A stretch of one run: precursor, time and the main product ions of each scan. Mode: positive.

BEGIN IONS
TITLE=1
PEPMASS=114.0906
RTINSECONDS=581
114.090 100
97.041 11
END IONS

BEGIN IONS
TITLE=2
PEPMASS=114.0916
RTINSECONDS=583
114.091 100
96.084 16
END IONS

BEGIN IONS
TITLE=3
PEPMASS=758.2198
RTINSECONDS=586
758.224 100
299.062 92
503.102 36
355.073 32
239.091 29
359.030 26
415.040 23
300.057 22
357.061 21
359.000 20
503.068 20
361.037 20
223.058 18
285.011 18
505.098 14
326.956 14
344.952 14
281.064 14
END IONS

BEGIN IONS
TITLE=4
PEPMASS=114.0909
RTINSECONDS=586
114.089 100
114.048 13
END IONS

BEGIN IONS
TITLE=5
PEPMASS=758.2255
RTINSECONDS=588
299.057 100
359.027 47
239.099 34
361.028 30
225.049 30
758.233 28
344.980 26
326.965 23
225.019 22
355.063 22
416.032 21
203.009 18
239.074 18
423.364 18
173.058 17
345.974 17
251.936 17
302.063 16
END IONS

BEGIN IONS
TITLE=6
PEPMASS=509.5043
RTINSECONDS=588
282.267 100
254.242 97
257.281 66
85.062 57
271.272 53
156.135 52
265.209 52
348.969 48
142.064 46
183.210 44
491.431 41
256.257 37
506.243 37
210.219 34
307.831 34
301.098 33
255.233 32
310.310 31
END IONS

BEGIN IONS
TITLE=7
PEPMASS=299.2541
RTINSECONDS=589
208.150 100
225.123 96
219.132 73
266.109 40
END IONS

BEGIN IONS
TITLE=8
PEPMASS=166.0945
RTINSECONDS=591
166.096 100
120.079 17
124.066 8
124.089 5
END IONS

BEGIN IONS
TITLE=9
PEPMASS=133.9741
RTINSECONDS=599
123.961 100
122.976 32
105.943 16
107.944 15
133.974 15
86.094 14
128.957 11
119.932 10
110.080 7
END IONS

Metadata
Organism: Staphylococcus epidermidis
Acquired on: maXis
Setting: healthy human skin isolate
Medium: Tryptic Soy Broth
Material: bacterial culture supernatant extract
Extract: methanol
Project: Staphylococcus healthy skin isolates
